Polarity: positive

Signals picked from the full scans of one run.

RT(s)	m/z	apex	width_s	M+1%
824	140.993	5.2e1	8	-
825	539.187	6.3e1	19	-
825	540.183	2.6e1	6	-
826	143.961	6.3e1	6	-
826	223.990	4.1e1	7	-
826	466.259	3.0e1	18	-
827	117.959	1.5e1	13	-
827	186.975	3.7e1	4	-
827	223.985	3.6e1	7	-
827	142.988	2.1e1	3	-
827	795.520	1.5e1	5	-
828	312.258	5.7e1	4	23
828	137.966	1.6e1	6	-
828	185.981	1.2e1	3	-
829	290.607	2.1e1	9	-
829	537.186	1.9e1	4	-
829	536.173	1.7e1	8	-
830	578.184	1.7e1	7	-
830	243.883	3.7e1	5	-
830	302.977	2.8e1	6	-
830	144.981	2.0e1	5	-
830	271.094	1.7e1	8	-
830	137.958	1.5e1	5	-
831	143.960	6.7e1	3	-
831	290.605	2.5e1	3	-
831	113.964	2.4e1	12	-
831	527.229	1.3e1	4	-
831	443.336	2.3e1	3	-
831	542.193	1.4e1	4	-
832	506.258	3.9e1	7	-
832	484.280	1.4e1	9	-
832	178.987	1.4e1	5	-
832	270.094	3.6e1	8	-
833	466.268	2.5e1	7	-
833	223.985	3.2e1	3	-
833	165.985	2.2e1	10	-
833	564.544	1.6e1	8	-
833	101.508	1.4e1	5	-
833	157.084	1.4e1	7	-
833	606.611	1.2e1	4	-
834	541.176	3.1e1	8	-
834	452.405	2.2e1	4	-
834	443.322	1.9e1	5	-
835	145.953	2.9e1	9	-
835	540.190	2.5e1	4	-
835	101.008	1.3e1	10	-
835	270.096	3.0e1	5	-
835	142.990	2.3e1	12	-
835	634.632	1.3e1	3	-
835	527.232	1.3e1	4	-
836	284.908	2.1e1	13	-
836	537.184	1.6e1	6	-
836	112.515	3.7e1	17	-
836	385.297	1.7e1	5	-
836	484.274	1.6e1	7	-
837	440.424	1.7e1	5	-
837	128.950	1.2e1	7	-
837	476.423	1.3e1	3	-
838	141.974	6.0e1	5	-
838	165.988	2.3e1	3	-
838	144.980	1.6e1	2	-
838	312.260	5.3e1	4	-
838	243.881	4.2e1	6	-
838	302.973	2.7e1	6	-
839	140.994	4.9e1	26	-
839	619.445	1.4e1	5	-
839	512.506	1.3e1	5	-
840	290.610	1.6e1	3	-
840	186.975	3.8e1	6	-
840	101.010	1.5e1	9	-
841	223.988	4.1e1	10	-
841	550.519	1.5e1	5	-
842	399.297	1.5e1	4	-
842	100.964	1.1e1	4	-
843	483.261	1.9e1	4	-
843	154.963	1.6e1	3	-
843	506.473	1.4e1	10	-
844	554.557	1.6e1	3	-
844	146.973	1.1e1	8	-
844	526.423	2.1e1	3	-
844	531.392	1.9e1	5	-
844	100.014	1.8e1	5	-
844	492.440	1.3e1	6	-
845	182.962	6.2e1	41	-
845	243.882	4.6e1	4	-
845	110.017	2.2e1	16	-
845	101.506	1.3e1	5	-
845	186.978	3.7e1	5	-
845	536.511	1.7e1	7	-
845	138.971	1.7e1	8	-
846	443.326	3.0e1	12	-
846	245.878	2.3e1	5	-
846	594.580	2.3e1	6	-
846	158.962	2.0e1	8	-
846	538.530	1.6e1	5	-
846	312.265	1.3e1	3	-
847	566.556	1.6e1	8	-
847	575.404	1.4e1	8	-
848	480.448	1.9e1	5	-
848	508.473	1.2e1	3	-
848	112.518	4.5e1	9	-
848	355.279	2.6e1	3	-
849	100.009	2.7e1	6	-
849	596.620	1.3e1	5	-
849	279.231	4.4e1	7	-
850	115.965	3.4e1	31	-
850	399.307	2.8e1	13	-
850	178.991	1.3e1	3	-
850	125.970	1.2e1	12	-
850	138.974	2.3e1	7	-
850	142.987	2.2e1	6	-
850	518.469	1.5e1	3	-
850	492.441	1.3e1	3	-
851	113.964	1.9e1	19	-
851	580.565	1.5e1	5	-
851	606.587	1.3e1	6	-
851	480.458	1.2e1	5	-
851	494.455	1.6e1	3	-
852	335.152	2.5e1	4	-
852	245.882	2.5e1	6	-
852	550.533	1.7e1	5	-
852	526.440	1.2e1	4	-
852	552.537	2.1e1	3	-
852	284.911	2.0e1	12	-
852	466.442	1.9e1	5	-
852	100.013	1.8e1	3	-
853	145.954	3.4e1	11	-
853	564.547	2.4e1	3	-
853	550.513	1.6e1	3	-
853	117.960	1.4e1	11	-
853	158.965	2.2e1	4	-
853	575.401	1.8e1	4	-
853	494.481	1.5e1	6	-
853	313.903	1.3e1	7	-
853	101.007	1.3e1	5	-
854	100.011	2.5e1	3	-
854	490.435	1.5e1	3	-
854	554.553	1.4e1	4	-
854	663.469	1.2e1	7	-
854	154.964	1.2e1	4	-
855	567.561	1.3e1	3	-
855	526.420	1.7e1	3	-
856	113.014	3.7e1	43	-
856	165.988	2.4e1	5	-
857	536.523	1.9e1	3	-
857	125.975	1.5e1	4	-
857	540.546	1.3e1	4	-
857	508.480	1.9e1	6	-
857	566.554	1.8e1	5	-
857	538.551	1.6e1	4	-
858	648.639	1.2e1	4	-
858	531.375	2.8e1	8	-
858	496.477	1.6e1	3	-
858	114.015	1.3e1	5	-
859	636.644	1.6e1	7	-
859	115.964	2.7e1	7	-
859	492.445	2.6e1	7	-
859	464.427	2.0e1	5	-
859	138.976	1.7e1	4	-
859	468.452	1.6e1	4	-
859	154.965	1.4e1	5	-
860	622.614	1.8e1	5	-
860	575.410	1.3e1	7	-
860	143.957	7.5e1	6	-
860	101.070	3.3e1	36	-
860	110.014	1.9e1	16	-
861	607.586	1.2e1	4	-
862	494.461	2.3e1	5	-
862	138.974	2.0e1	7	-
862	574.520	1.2e1	4	-
862	478.429	2.7e1	6	-
862	165.985	2.1e1	4	-
862	604.567	2.0e1	3	-
862	548.496	1.7e1	4	-
862	110.017	1.5e1	6	-
862	484.473	1.4e1	4	29
863	223.987	4.4e1	19	-
863	399.304	3.3e1	4	-
863	594.588	2.3e1	14	-
863	138.978	2.2e1	3	-
863	156.991	1.3e1	11	-
863	145.954	2.9e1	9	-
863	487.364	2.5e1	6	-
863	526.429	1.3e1	3	-
864	522.499	1.5e1	5	-
864	577.536	1.2e1	4	-
864	608.596	2.0e1	6	-
864	540.558	1.6e1	5	-
865	480.447	2.5e1	13	-
865	592.578	2.5e1	7	-
865	186.980	3.9e1	6	-
865	284.916	1.9e1	3	-
865	568.575	1.8e1	6	-
865	560.510	1.8e1	5	-
865	498.483	1.3e1	4	-
866	468.450	2.9e1	4	-
866	564.538	2.8e1	5	-
866	650.647	1.6e1	4	-
866	493.459	1.6e1	4	-
866	636.625	1.6e1	4	-
